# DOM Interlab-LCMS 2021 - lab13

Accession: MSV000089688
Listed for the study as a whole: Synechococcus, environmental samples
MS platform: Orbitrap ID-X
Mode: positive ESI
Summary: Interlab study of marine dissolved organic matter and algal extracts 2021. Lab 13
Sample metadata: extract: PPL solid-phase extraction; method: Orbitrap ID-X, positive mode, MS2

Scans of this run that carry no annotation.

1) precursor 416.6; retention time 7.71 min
# intense [over 20%]
416.6 399.6 381.5 367.5 349.5 339.5 321.5 307.4 303.4 289.4

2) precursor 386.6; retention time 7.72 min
# intense [over 20%]
369.5 351.5 337.5 319.4 309.4 291.4 277.4 263.4 259.4 231.3

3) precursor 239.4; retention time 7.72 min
# intense [over 20%]
239.4 221.3 179.3 161.3 137.2 125.2 107.2 97.2 95.2 85.1

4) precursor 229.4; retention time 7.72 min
# intense [over 20%]
179.3 171.3 161.3 139.2 137.2 133.2 119.2 111.2 93.2 83.2

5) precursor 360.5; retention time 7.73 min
# intense [over 20%]
360.6 342.6 190.3 172.3 155.3 140.2 123.2 95.2
# moderate [5 to 20%]
158.3 98.2

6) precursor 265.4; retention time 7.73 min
# intense [over 20%]
265.4 247.4 233.3 205.3 205.3 187.3 177.3 163.2 159.3 107.2

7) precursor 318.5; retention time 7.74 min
# intense [over 20%]
318.6 318.5 318.4 303.3
# moderate [5 to 20%]
318.6 304.3 269.4 251.4 233.3 223.3

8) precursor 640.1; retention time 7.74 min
# intense [over 20%]
414.7 413.7 268.4 155.2 86.2
# moderate [5 to 20%]
605.8 494.8 259.5 173.5 173.5

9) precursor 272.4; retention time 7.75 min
# intense [over 20%]
272.5 113.2
# moderate [5 to 20%]
255.4 223.3 205.3 177.3
# faint [up to 5%]
195.3 181.3 163.2 135.2

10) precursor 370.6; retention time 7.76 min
# intense [over 20%]
353.5 335.5 321.5 321.4 303.4 293.4 293.4 275.4 275.4 261.4

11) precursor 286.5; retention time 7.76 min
# intense [over 20%]
158.3 140.2
# moderate [5 to 20%]
286.5 97.2 95.2
# faint [up to 5%]
286.5 269.4 237.3 177.3 123.2

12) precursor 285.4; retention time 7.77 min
# intense [over 20%]
253.4 235.3 225.3 207.3 193.3 179.3 175.2 165.3 147.2 119.2

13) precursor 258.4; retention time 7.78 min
# intense [over 20%]
241.4 223.4 113.2 111.2
# moderate [5 to 20%]
258.4 205.3 195.3 177.3 121.2
# faint [up to 5%]
125.2

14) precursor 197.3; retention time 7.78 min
# intense [over 20%]
197.3 179.3 151.3 137.2 133.2 119.2 101.1 93.2 91.1 55.1

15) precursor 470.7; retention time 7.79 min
# intense [over 20%]
453.6 435.6 435.6 421.6 403.6 403.5 393.5 375.5 361.5 343.5

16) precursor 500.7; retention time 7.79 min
# intense [over 20%]
467.7 467.6 453.6 453.6 435.6 435.6 417.6 407.5 375.5 357.5

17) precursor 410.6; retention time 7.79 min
# intense [over 20%]
410.6 393.6 393.5 379.5 375.6 375.5 361.5 333.5 315.4 273.4

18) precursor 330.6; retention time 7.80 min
# intense [over 20%]
330.6
# moderate [5 to 20%]
229.4 214.4
# faint [up to 5%]
256.5

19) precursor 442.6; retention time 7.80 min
# intense [over 20%]
425.6 425.6 407.6 407.5 393.5 393.5 375.5 347.5 329.5 287.4

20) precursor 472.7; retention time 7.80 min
# intense [over 20%]
457.6 439.6 439.6 425.6 425.6 407.6 407.5 379.5 361.5 347.5

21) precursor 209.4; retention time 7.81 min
# intense [over 20%]
209.4
# moderate [5 to 20%]
209.3 168.3 149.2 149.2 135.2 121.2 121.2 107.2 93.2

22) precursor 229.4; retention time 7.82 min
# intense [over 20%]
229.4 211.3 193.3 165.3 147.3
# moderate [5 to 20%]
175.3 149.2 119.2 105.2 81.2

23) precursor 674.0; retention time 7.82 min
# intense [over 20%]
674.0 585.9
# moderate [5 to 20%]
586.9 176.3 173.5
# faint [up to 5%]
674.0 639.9 206.3 173.5 125.2

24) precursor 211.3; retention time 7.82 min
# intense [over 20%]
193.3 175.3 165.3 151.2 147.3 135.2 109.2 107.2 105.2 85.1

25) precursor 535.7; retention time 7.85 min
# intense [over 20%]
535.8 535.8 535.7 519.7 519.7 518.9 504.7 501.7 501.7 487.6

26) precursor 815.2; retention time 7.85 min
# intense [over 20%]
173.5
# moderate [5 to 20%]
815.2 763.0 451.4 440.5 407.7 367.5 275.4 208.6 195.3

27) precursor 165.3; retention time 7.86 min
# intense [over 20%]
165.3 137.2 119.2 67.1
# moderate [5 to 20%]
123.2 109.2 95.2 95.1 91.1 81.2

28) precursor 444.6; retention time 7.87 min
# intense [over 20%]
427.6 409.6 409.6 395.6 395.5 381.5 377.5 377.5 367.5 349.5

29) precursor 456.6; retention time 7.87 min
# intense [over 20%]
439.6 439.6 421.6 421.6 407.6 407.5 389.5 389.5 379.5 361.5

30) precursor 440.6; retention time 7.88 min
# intense [over 20%]
440.7 440.6 423.6 405.6 405.6 391.5 377.5 373.5 363.5 345.5

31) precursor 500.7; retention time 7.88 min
# intense [over 20%]
467.7 467.6 453.6 453.6 435.6 435.6 417.6 407.6 407.5 375.5

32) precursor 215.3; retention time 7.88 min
# intense [over 20%]
197.3 165.3 137.2 123.2 119.2 109.2 95.2
# moderate [5 to 20%]
183.3 169.3 67.1

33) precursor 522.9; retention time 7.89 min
# intense [over 20%]
522.9 110.2
# moderate [5 to 20%]
522.8 505.8 505.7 504.8 487.7 473.7 434.8 173.5

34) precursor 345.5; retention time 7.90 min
# intense [over 20%]
345.6 345.6
# moderate [5 to 20%]
345.5 297.4 279.4 269.4 251.4 235.3 207.3 175.2

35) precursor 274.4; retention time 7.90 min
# intense [over 20%]
242.4 203.3 125.2 97.2 90.1
# moderate [5 to 20%]
225.3 207.3 179.3 173.5 107.2

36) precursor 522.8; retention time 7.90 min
# intense [over 20%]
522.9
# moderate [5 to 20%]
522.7 505.7 505.7 504.8 487.7 473.7 473.6 434.8 110.2

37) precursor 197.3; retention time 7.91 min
# intense [over 20%]
197.3 165.3 137.2 123.2
# moderate [5 to 20%]
147.2 119.2 109.2 95.2 93.2 67.1

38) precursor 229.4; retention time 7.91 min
# intense [over 20%]
179.3 171.3 161.3 155.3 139.2 137.2 133.2 119.2 111.2 93.2

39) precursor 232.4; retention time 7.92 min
# intense [over 20%]
197.3 169.3 165.3 137.2
# moderate [5 to 20%]
215.3 201.3 183.3 123.2 119.2 109.2

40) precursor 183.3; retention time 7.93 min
# intense [over 20%]
183.3 155.3 137.2 123.2 109.2 95.2 67.1
# moderate [5 to 20%]
165.3 119.2 55.1

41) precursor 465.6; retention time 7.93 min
# intense [over 20%]
465.7 465.6 449.6 449.6 447.6 447.6 431.6 431.6 417.6 399.5

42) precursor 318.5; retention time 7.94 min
# intense [over 20%]
318.6 318.5 277.5 265.4 251.4 233.3 223.4 205.3 191.3 173.5

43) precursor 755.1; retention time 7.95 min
# intense [over 20%]
173.5 173.5
# moderate [5 to 20%]
722.0 598.6 598.0 547.7 369.3 361.5 301.4 153.2

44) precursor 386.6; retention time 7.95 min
# intense [over 20%]
353.5 339.5 339.4 321.5 311.4 293.4 279.4 279.4 261.4 186.3

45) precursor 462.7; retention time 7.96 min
# intense [over 20%]
462.7 424.7 406.7
# moderate [5 to 20%]
462.7 427.6 407.7 395.5 367.5 254.5 98.2

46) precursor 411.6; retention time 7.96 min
# intense [over 20%]
395.6 379.5 377.5 363.5 349.5 345.5 333.5 317.5 301.4 273.4

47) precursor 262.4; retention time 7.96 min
# intense [over 20%]
213.3 155.2 109.2
# moderate [5 to 20%]
195.3 171.3 167.3 163.2 153.2 127.2 111.2

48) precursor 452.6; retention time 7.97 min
# intense [over 20%]
452.7 452.6 435.6 435.6 417.6 417.6 403.5 385.5 375.5 357.5

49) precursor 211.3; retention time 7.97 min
# intense [over 20%]
179.3 151.3 137.2 95.1
# moderate [5 to 20%]
133.2 119.2 105.2 97.2 93.2 91.1

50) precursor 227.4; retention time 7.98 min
# intense [over 20%]
195.3 167.3 149.2 139.2 121.2 107.2 93.2
# moderate [5 to 20%]
167.2 111.2 79.1

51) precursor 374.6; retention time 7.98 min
# intense [over 20%]
374.6 339.5 325.5 307.4 297.4 279.4 265.4 247.3 219.3 163.2

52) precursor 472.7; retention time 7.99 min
# intense [over 20%]
455.6 437.6 423.6 423.5 419.6 405.6 377.5 363.5 359.5 345.5

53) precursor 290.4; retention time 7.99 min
# intense [over 20%]
213.3 155.2 125.2
# moderate [5 to 20%]
273.4 195.3 171.3 163.2 153.2 109.2 107.2

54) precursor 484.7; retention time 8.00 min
# intense [over 20%]
467.7 449.7 449.6 435.6 435.6 417.6 403.5 389.5 371.5 357.5

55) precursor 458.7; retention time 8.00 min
# intense [over 20%]
441.6 423.6 423.6 409.6 391.5 377.5 363.5 349.5 345.5 331.4

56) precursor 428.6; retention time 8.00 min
# intense [over 20%]
411.6 393.6 393.5 379.5 365.5 361.5 351.5 333.5 319.4 301.4

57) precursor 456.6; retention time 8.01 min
# intense [over 20%]
439.6 439.6 421.6 421.6 407.6 407.5 389.5 389.5 361.5 361.5

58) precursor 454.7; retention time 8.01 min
# intense [over 20%]
454.7 437.6 419.6 419.6 405.6 387.5 377.5 359.5 345.5 327.4

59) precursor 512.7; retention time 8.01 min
# intense [over 20%]
495.7 477.7 477.6 463.7 463.6 445.6 445.6 417.6 403.5 385.5

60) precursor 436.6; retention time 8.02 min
# intense [over 20%]
436.7 436.6 419.6 401.6 387.5 373.5 359.5 341.5 327.4 299.4
